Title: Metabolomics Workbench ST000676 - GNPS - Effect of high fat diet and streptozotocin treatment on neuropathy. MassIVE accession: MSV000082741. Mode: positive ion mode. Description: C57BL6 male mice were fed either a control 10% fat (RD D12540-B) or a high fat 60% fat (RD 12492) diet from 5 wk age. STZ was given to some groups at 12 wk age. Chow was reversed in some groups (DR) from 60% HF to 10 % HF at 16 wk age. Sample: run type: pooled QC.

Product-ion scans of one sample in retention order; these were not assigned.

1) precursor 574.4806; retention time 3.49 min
STRONG, over 30%: 557.4574 279.1600 149.0213 205.0839
MEDIUM, 10 to 30%: 539.4434 279.2356 521.4334 277.2196
WEAK, up to 10%: 473.3639 447.3524 277.2050 451.3362 121.0221 221.1513

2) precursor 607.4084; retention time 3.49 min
STRONG, over 30%: 59.0621 572.4570 549.1221
MEDIUM, 10 to 30%: 590.4810

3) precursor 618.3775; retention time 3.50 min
STRONG, over 30%: 618.3779
MEDIUM, 10 to 30%: 88.1129
WEAK, up to 10%: 88.0767

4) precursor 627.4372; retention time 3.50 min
STRONG, over 30%: 627.4380
MEDIUM, 10 to 30%: 567.3633
WEAK, up to 10%: 59.0620

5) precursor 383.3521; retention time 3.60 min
STRONG, over 30%: 301.1404 109.1012
MEDIUM, 10 to 30%: 323.2234 67.0569
WEAK, up to 10%: 127.1109 365.3451 365.3141 169.0951 159.1216 127.1210 88.1125 83.0858 81.0696 107.0869

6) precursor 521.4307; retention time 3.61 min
STRONG, over 30%: 521.4319
WEAK, up to 10%: 504.3932 427.3523 59.0627 503.4213

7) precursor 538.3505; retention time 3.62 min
STRONG, over 30%: 538.3521 387.2574 253.1751 177.0938
MEDIUM, 10 to 30%: 193.1546 385.2368 521.3386 521.3102 119.0850 401.2208 369.2462 235.1641
WEAK, up to 10%: 404.3070 480.2732

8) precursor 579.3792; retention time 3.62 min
STRONG, over 30%: 301.1407
WEAK, up to 10%: 561.4987 561.4765 59.0617 543.4612 543.4954 391.3782

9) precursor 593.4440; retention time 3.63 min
STRONG, over 30%: 584.9240 279.2462 558.4673 277.2189 576.3819 280.2440 584.9511 279.2287 558.4370 279.1488 576.4552
MEDIUM, 10 to 30%: 133.0904 309.2026 89.0597

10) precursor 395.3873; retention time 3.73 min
STRONG, over 30%: 395.3848 377.3834
MEDIUM, 10 to 30%: 377.3655 333.0021 359.3760 95.0865 151.1496
WEAK, up to 10%: 57.0744 378.3227 59.0609

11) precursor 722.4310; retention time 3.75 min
STRONG, over 30%: 722.4346
WEAK, up to 10%: 88.1129 413.2578 705.5026 705.4727 177.1244

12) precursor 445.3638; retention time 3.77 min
STRONG, over 30%: 417.1599 361.1003 427.3563 167.0679
MEDIUM, 10 to 30%: 147.0156 165.0321 165.0883 175.0594
WEAK, up to 10%: 271.2068 59.0667 147.0256 57.0700 428.3533 409.3357

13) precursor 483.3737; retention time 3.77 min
STRONG, over 30%: 483.3782 474.8692
MEDIUM, 10 to 30%: 474.8515 59.0683 474.8924 88.1131 133.0918
WEAK, up to 10%: 89.0543 177.1093 430.3713 133.0829

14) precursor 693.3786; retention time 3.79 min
STRONG, over 30%: 693.3815 414.2718
MEDIUM, 10 to 30%: 415.2718
WEAK, up to 10%: 301.1434 413.2705 302.1515 413.2574 302.1419 303.1545 633.4098 579.5286 59.0624 633.4684 184.0797

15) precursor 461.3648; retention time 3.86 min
STRONG, over 30%: 461.3716
MEDIUM, 10 to 30%: 71.0607 419.3594 417.9546 452.8450 417.1729 452.8605 153.0599
WEAK, up to 10%: 415.2537 443.3885 59.0621 58.0567 175.1022

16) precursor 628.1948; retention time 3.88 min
STRONG, over 30%: 371.1015 628.1935 355.0707
MEDIUM, 10 to 30%: 445.1212 223.0634 281.0519 266.9992 341.0187 429.0889
WEAK, up to 10%: 297.0837 593.1599 611.1666 207.0310 241.0763

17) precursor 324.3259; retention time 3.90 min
STRONG, over 30%: 324.3266
MEDIUM, 10 to 30%: 279.1564 149.0245
WEAK, up to 10%: 205.0828 307.2484 113.0649 97.0690 289.1769 279.0938 127.0887 101.0561 307.1841 86.1009

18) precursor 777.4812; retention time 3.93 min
STRONG, over 30%: 759.4979 648.3241 219.1755
MEDIUM, 10 to 30%: 524.2756 742.4542 717.3965 630.3246 524.2582 704.3785 387.2658 219.1647 217.1623
WEAK, up to 10%: 179.1190 695.3963

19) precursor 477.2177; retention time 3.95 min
STRONG, over 30%: 435.1697 477.2203 229.0011
MEDIUM, 10 to 30%: 183.0417 379.1063
WEAK, up to 10%: 165.0300 417.1606 117.0100 147.0230 271.0468 391.2853 361.1038 159.0196 460.2795

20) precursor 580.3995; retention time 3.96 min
STRONG, over 30%: 563.3771 301.1417 302.1439
MEDIUM, 10 to 30%: 119.0857 429.2868 562.4835
WEAK, up to 10%: 443.2691 413.2699 563.4861 184.0674 544.4766 429.3123 293.2165 561.5930

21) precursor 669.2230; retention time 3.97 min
STRONG, over 30%: 669.2230
MEDIUM, 10 to 30%: 219.1741 59.0657 279.1008
WEAK, up to 10%: 609.3050 413.2590 652.4346 633.3707 596.3770

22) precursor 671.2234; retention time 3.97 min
STRONG, over 30%: 393.2975 671.2153
MEDIUM, 10 to 30%: 608.9796 184.0742
WEAK, up to 10%: 59.0624 301.1339 635.3508 281.1286 611.2820 281.1476 219.1787

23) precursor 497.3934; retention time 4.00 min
STRONG, over 30%: 497.3911
MEDIUM, 10 to 30%: 59.0637 377.1282
WEAK, up to 10%: 184.0643 479.3284 415.2621

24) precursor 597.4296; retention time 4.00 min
STRONG, over 30%: 580.5027 562.4814 562.5106
MEDIUM, 10 to 30%: 317.1720 219.1750 319.1989 537.2277 299.2417
WEAK, up to 10%: 317.1940 580.2792

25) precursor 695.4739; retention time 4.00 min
STRONG, over 30%: 695.4808 219.1733 678.4474 580.5425
WEAK, up to 10%: 242.1111 622.3973 622.3709 460.2638 415.2808 404.2226 203.1456 460.2830 242.1285 635.3360

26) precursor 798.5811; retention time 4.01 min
STRONG, over 30%: 391.2837 798.5716 780.5564
MEDIUM, 10 to 30%: 149.0230
WEAK, up to 10%: 184.0729 279.1599 167.0340 408.3109 261.1474 113.1329

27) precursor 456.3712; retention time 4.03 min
STRONG, over 30%: 439.3389 415.2747 456.3749 333.3180 351.3182
MEDIUM, 10 to 30%: 315.3097 421.3418 351.3359 414.2780 343.3016 379.3203 403.3727
WEAK, up to 10%: 421.3639 415.2478

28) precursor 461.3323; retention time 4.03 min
STRONG, over 30%: 461.3310 71.0621 417.3362
MEDIUM, 10 to 30%: 401.3873 443.3967 383.3282

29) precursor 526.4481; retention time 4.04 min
STRONG, over 30%: 491.4459
MEDIUM, 10 to 30%: 88.1183 508.3763 88.1106 207.0329
WEAK, up to 10%: 185.0720

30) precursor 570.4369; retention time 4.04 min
STRONG, over 30%: 570.4360 177.0889
MEDIUM, 10 to 30%: 371.2076 517.4568 535.4619
WEAK, up to 10%: 535.5027 553.4765 489.4532 133.0618 553.4250 499.4383 119.0835

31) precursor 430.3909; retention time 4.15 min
STRONG, over 30%: 430.3896
MEDIUM, 10 to 30%: 297.2808
WEAK, up to 10%: 174.1482 156.1402 412.3787 395.3404 413.3452 395.3569 98.0976

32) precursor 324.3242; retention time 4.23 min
STRONG, over 30%: 324.3255
MEDIUM, 10 to 30%: 279.1570 149.0201
WEAK, up to 10%: 205.0899 86.0982 113.0591 88.1164

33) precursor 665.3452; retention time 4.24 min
STRONG, over 30%: 665.3485
MEDIUM, 10 to 30%: 237.1603 119.0855 411.1774
WEAK, up to 10%: 279.1238 429.1832 133.0652 307.1195 235.1489 545.2477 369.2365 531.2507 411.1937 441.1885

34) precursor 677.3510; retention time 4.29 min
STRONG, over 30%: 677.3506
MEDIUM, 10 to 30%: 617.1857
WEAK, up to 10%: 59.0637 617.1628 617.4387 617.2221 617.4107 558.1747 101.1061 617.3745 279.2335

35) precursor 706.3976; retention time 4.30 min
STRONG, over 30%: 88.1146 689.5245 648.5019 184.0665 671.4520 671.4813 647.5048 646.4565
MEDIUM, 10 to 30%: 428.2803 392.2859 184.0854 669.4894

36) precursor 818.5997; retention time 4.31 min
STRONG, over 30%: 818.5896
MEDIUM, 10 to 30%: 800.5860 184.0724
WEAK, up to 10%: 759.4739 678.4713 758.3922

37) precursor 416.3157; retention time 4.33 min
STRONG, over 30%: 416.3149 343.2276
MEDIUM, 10 to 30%: 135.0799 191.1409 287.1607 193.1220 399.3410 381.3482
WEAK, up to 10%: 249.1889 88.1136 381.3224 107.0480 57.0743 255.1985

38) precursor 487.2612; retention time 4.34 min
STRONG, over 30%: 487.2594
MEDIUM, 10 to 30%: 353.1825
WEAK, up to 10%: 353.1985 171.1165 97.0788 83.0516 215.0814 59.0665 119.0840 159.0152 427.2858 400.2721 165.0291 297.1467

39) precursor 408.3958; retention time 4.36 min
STRONG, over 30%: 149.0226 391.2856
MEDIUM, 10 to 30%: 167.0327 279.1583
WEAK, up to 10%: 113.1311 71.0872 261.1496 57.0714 121.0287 195.1154

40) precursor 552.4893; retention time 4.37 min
STRONG, over 30%: 552.4913 535.4740
MEDIUM, 10 to 30%: 517.4603 535.4556
WEAK, up to 10%: 476.2475 235.2103 499.4543 89.0608 443.0002 341.3378

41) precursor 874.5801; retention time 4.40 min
STRONG, over 30%: 874.5734
MEDIUM, 10 to 30%: 856.5604
WEAK, up to 10%: 484.3525 184.0727 856.6077 816.5798 601.5247 814.5381 483.3435 689.6808 483.3321 413.2710 856.5045 812.4980

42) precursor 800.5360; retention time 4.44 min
STRONG, over 30%: 782.5644
MEDIUM, 10 to 30%: 184.0729
WEAK, up to 10%: 392.2864 393.2903 391.2857

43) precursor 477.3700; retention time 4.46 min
STRONG, over 30%: 477.3669
MEDIUM, 10 to 30%: 59.0624 436.3118
WEAK, up to 10%: 460.2839 435.1651 459.4182 376.2788 433.0635 133.0822 86.0745 149.0253 113.1306 394.1807 199.0599

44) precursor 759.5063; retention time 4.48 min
STRONG, over 30%: 219.1729 184.0742
MEDIUM, 10 to 30%: 742.4745
WEAK, up to 10%: 185.0761 701.4017 177.1261 421.3246

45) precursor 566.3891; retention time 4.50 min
STRONG, over 30%: 415.2868 549.3657 177.0890
MEDIUM, 10 to 30%: 221.1928 456.3358 549.3351 413.2785 399.2867 283.1836 432.3234 119.0873 281.2169 414.3199 474.3640

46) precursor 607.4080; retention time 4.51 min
STRONG, over 30%: 607.4053
MEDIUM, 10 to 30%: 59.0629
WEAK, up to 10%: 400.1522 589.5490 104.1112 547.3720 217.0961 605.3809 184.0785 213.0673 576.4031 439.1144

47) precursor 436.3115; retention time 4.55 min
STRONG, over 30%: 419.1661
MEDIUM, 10 to 30%: 419.3175 391.2798 376.2913 149.0208
WEAK, up to 10%: 167.0326 395.1157 418.1637 363.1075 293.1770 419.3681 275.1633 71.0860 215.1421

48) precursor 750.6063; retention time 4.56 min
STRONG, over 30%: 413.2646
MEDIUM, 10 to 30%: 750.6093
WEAK, up to 10%: 184.0675 301.1567 360.3130

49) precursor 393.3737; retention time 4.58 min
STRONG, over 30%: 149.0234 150.0260 151.0282 393.3736
MEDIUM, 10 to 30%: 109.1004 167.0342 281.1625 169.0386
WEAK, up to 10%: 168.0346 280.1675 71.0865 168.0431 113.1347 280.1583

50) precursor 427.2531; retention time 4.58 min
STRONG, over 30%: 427.2526
MEDIUM, 10 to 30%: 179.0010 410.4022
WEAK, up to 10%: 247.0614 164.9876 261.0827 105.0298 323.0233 165.0908

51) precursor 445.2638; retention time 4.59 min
STRONG, over 30%: 445.2678 427.3678 427.2533 428.3773 427.2356 179.0009 167.0683
MEDIUM, 10 to 30%: 427.2781 111.0450 428.4036 427.3380 301.1354
WEAK, up to 10%: 428.3466 178.9937

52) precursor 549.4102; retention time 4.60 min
STRONG, over 30%: 549.4027
MEDIUM, 10 to 30%: 489.2382 532.2718 469.3420 317.0887
WEAK, up to 10%: 133.0990 429.3312 532.4001 265.2133 279.2118 489.2824 469.3633 428.3611 489.2612

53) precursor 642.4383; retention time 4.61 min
STRONG, over 30%: 625.4074 642.4340
MEDIUM, 10 to 30%: 119.0847
WEAK, up to 10%: 505.3530 487.3439 357.2608 491.3397 385.2934 607.4073 239.2334 625.3301

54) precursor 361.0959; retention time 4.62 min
STRONG, over 30%: 361.0947 223.0539
MEDIUM, 10 to 30%: 305.0388 279.1155 301.1296 163.0707 228.9999
WEAK, up to 10%: 147.0238 241.0609 215.1349 225.0651 163.0806 305.1317 57.0725

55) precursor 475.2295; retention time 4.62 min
STRONG, over 30%: 419.1650 475.2310
MEDIUM, 10 to 30%: 418.1644
WEAK, up to 10%: 417.1585 363.1024 147.0202 361.1075 362.1021 165.0345 307.0451 148.0236 149.0256 212.9961 166.0335

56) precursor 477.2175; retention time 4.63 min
STRONG, over 30%: 417.1605 335.1779 361.0988
MEDIUM, 10 to 30%: 279.1148 271.2066 223.0517 305.0341
WEAK, up to 10%: 215.1433 477.2226 243.1738 213.1660 193.0415 205.0414 147.1162

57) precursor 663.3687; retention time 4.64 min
STRONG, over 30%: 663.3643 621.3110 184.0746
MEDIUM, 10 to 30%: 622.3074 603.4582 509.1866
WEAK, up to 10%: 622.3242 551.3367 453.1272 185.0695 607.3826 185.0836 565.2274

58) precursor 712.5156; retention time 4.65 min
STRONG, over 30%: 712.5081 88.1140 694.3867 694.3390
MEDIUM, 10 to 30%: 89.1165 623.3307 695.4561 694.3706 652.4230 644.2755
WEAK, up to 10%: 621.3254

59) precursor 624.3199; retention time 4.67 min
STRONG, over 30%: 624.3198
MEDIUM, 10 to 30%: 512.1962 568.2589 511.1932
WEAK, up to 10%: 567.2576 455.1261 456.1227 337.1767 224.0556 223.0513 225.0578 272.2072 280.1135 338.1877

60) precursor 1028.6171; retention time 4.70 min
STRONG, over 30%: 621.3116 638.3364
MEDIUM, 10 to 30%: 1028.6162
WEAK, up to 10%: 565.2533 509.1845 391.2839

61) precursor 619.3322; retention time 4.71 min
STRONG, over 30%: 565.2745

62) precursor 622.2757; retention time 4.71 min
STRONG, over 30%: 510.1898 566.2526 509.1863
MEDIUM, 10 to 30%: 454.1280 223.0517 336.1816 565.2493 279.1151 453.1255 335.1786 280.1179 272.2093
WEAK, up to 10%: 224.0551 271.2060

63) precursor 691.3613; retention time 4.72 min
STRONG, over 30%: 691.3665
MEDIUM, 10 to 30%: 71.0620
WEAK, up to 10%: 509.1876 621.3148 565.2441 453.1201 263.1493 413.2564 621.2973 565.2688 184.0674 413.2814 184.0791

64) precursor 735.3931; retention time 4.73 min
STRONG, over 30%: 735.3950 622.3115 621.3110
WEAK, up to 10%: 509.1734 115.0854 184.0697 622.3741 510.1862 675.3936 675.4229 114.0926 335.1639 279.1107

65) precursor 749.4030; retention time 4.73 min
STRONG, over 30%: 749.4096 129.1015
MEDIUM, 10 to 30%: 643.3048
WEAK, up to 10%: 87.0558 621.3228 129.1352 719.2773 184.0730 128.0664 621.2940 565.2578 129.0578 128.9532 129.0714

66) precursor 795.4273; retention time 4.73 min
STRONG, over 30%: 175.1184 795.4237
MEDIUM, 10 to 30%: 735.2569
WEAK, up to 10%: 621.3151 184.0728 737.2325 158.0896 777.5277 116.0769 130.0989 735.2931 735.3290 185.0816

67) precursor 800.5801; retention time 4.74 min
STRONG, over 30%: 782.5723 800.5806
MEDIUM, 10 to 30%: 184.0726
WEAK, up to 10%: 782.6558

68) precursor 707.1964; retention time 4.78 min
STRONG, over 30%: 621.3123
MEDIUM, 10 to 30%: 672.1716 357.0710 448.1233 447.1177 432.0846 374.0937 373.1020 358.0666 434.0753 431.0806 376.0988 359.0695 372.1008

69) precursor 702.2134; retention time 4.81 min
STRONG, over 30%: 702.2187 371.1029 355.0715 445.1197
MEDIUM, 10 to 30%: 429.0861 341.0201
WEAK, up to 10%: 281.0517 643.2931 223.0629 297.0822 667.1822 266.9992 644.3104 644.2833

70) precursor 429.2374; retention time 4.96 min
STRONG, over 30%: 429.2351 165.0919
WEAK, up to 10%: 411.3501 81.0709 137.1009 401.3387 163.1231 411.3029 57.0680

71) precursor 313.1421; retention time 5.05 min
STRONG, over 30%: 149.0224 91.0548
MEDIUM, 10 to 30%: 205.0850
WEAK, up to 10%: 121.0315

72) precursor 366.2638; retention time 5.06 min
STRONG, over 30%: 88.1131 366.2678
WEAK, up to 10%: 284.2947 88.0764 279.0887

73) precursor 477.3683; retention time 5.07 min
STRONG, over 30%: 417.1581 335.1765 477.3715
MEDIUM, 10 to 30%: 361.0981 305.0311 223.0522 271.2094 59.0622 215.1351
WEAK, up to 10%: 213.1626 279.1136 361.1150 249.1008 131.0845

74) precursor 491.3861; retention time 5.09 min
STRONG, over 30%: 491.3799 59.0624
MEDIUM, 10 to 30%: 101.1060
WEAK, up to 10%: 362.1832 357.2828 474.3069 357.3135

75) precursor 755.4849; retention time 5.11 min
STRONG, over 30%: 755.4794 697.5308
MEDIUM, 10 to 30%: 638.4497 514.4695
WEAK, up to 10%: 184.0726 186.0891 698.5328 696.5048 695.1682 638.4895 268.9892 365.1521 262.0390

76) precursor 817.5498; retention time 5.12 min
STRONG, over 30%: 817.5541 688.3975
MEDIUM, 10 to 30%: 632.3326 744.4625 576.2679
WEAK, up to 10%: 219.1727 163.1114 800.5286 470.2272 526.3011 638.4634 697.5220 800.4904 713.5197

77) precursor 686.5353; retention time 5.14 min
STRONG, over 30%: 391.2834 675.5439 149.0223
MEDIUM, 10 to 30%: 279.1559 638.4464 686.5291
WEAK, up to 10%: 261.1517 205.0802 408.2916 184.0730 676.5408 167.0330 514.4674 645.2952

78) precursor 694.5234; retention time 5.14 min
STRONG, over 30%: 579.5342 694.5214
WEAK, up to 10%: 415.2708 474.4586 327.2930 492.4951 184.0699 664.9785 474.4906 654.4416 628.4189 492.4731

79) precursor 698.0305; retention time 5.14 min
STRONG, over 30%: 638.4500 514.4609
MEDIUM, 10 to 30%: 639.4501
WEAK, up to 10%: 515.4626 698.0303 146.9837

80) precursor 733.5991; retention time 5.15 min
STRONG, over 30%: 675.5430 733.5977
MEDIUM, 10 to 30%: 184.0722
WEAK, up to 10%: 455.3226 455.3023 301.1381 698.5481 414.3050

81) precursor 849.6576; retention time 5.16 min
STRONG, over 30%: 849.6455 675.5455
MEDIUM, 10 to 30%: 790.5172 666.5234 184.0742 675.5201
WEAK, up to 10%: 831.5862 789.4687 832.6180 831.5551 697.4909 657.5343 789.5084 638.4579

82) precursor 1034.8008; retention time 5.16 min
STRONG, over 30%: 697.5239 638.4579 643.2709 644.2863
MEDIUM, 10 to 30%: 643.3068
WEAK, up to 10%: 644.3299

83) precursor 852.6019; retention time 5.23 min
STRONG, over 30%: 834.6003 575.5023
MEDIUM, 10 to 30%: 184.0729
WEAK, up to 10%: 835.5183 835.5576 678.4984 678.5207 125.0003 849.8240 664.4610 723.5128 707.4643 723.5497 806.5177

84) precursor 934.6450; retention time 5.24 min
STRONG, over 30%: 934.6423
MEDIUM, 10 to 30%: 749.4171 693.3681
WEAK, up to 10%: 527.3007 731.4316 675.3478 619.2980 581.2377 415.1787 861.5502 637.2893 639.4280 805.4859 471.2420

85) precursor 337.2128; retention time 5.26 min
STRONG, over 30%: 59.0625
WEAK, up to 10%: 279.0879

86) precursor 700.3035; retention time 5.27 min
STRONG, over 30%: 184.0728 517.4380
MEDIUM, 10 to 30%: 495.4375
WEAK, up to 10%: 517.4052

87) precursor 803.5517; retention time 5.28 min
STRONG, over 30%: 785.6021 803.5447 413.2650
MEDIUM, 10 to 30%: 184.0712
WEAK, up to 10%: 784.5945 664.4655 185.0731 185.0783 301.1447 723.5561 367.2540

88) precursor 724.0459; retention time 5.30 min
STRONG, over 30%: 664.4690 540.4776
MEDIUM, 10 to 30%: 665.4797
WEAK, up to 10%: 541.4814 724.0530 500.4879 721.2224 146.9811

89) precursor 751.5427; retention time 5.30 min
STRONG, over 30%: 751.5339 184.0779
MEDIUM, 10 to 30%: 184.0656 724.5298
WEAK, up to 10%: 568.4449 59.0682

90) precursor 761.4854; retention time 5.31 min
STRONG, over 30%: 703.5670 761.4776
MEDIUM, 10 to 30%: 219.1742 702.5571 744.4799 184.0729 632.3373 688.4139 688.3853
WEAK, up to 10%: 723.5426 731.5336 702.5882 185.0796 723.5100

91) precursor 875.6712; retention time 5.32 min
STRONG, over 30%: 875.6743 701.5598
MEDIUM, 10 to 30%: 184.0732
WEAK, up to 10%: 692.5417 816.5181 816.5432 723.5453
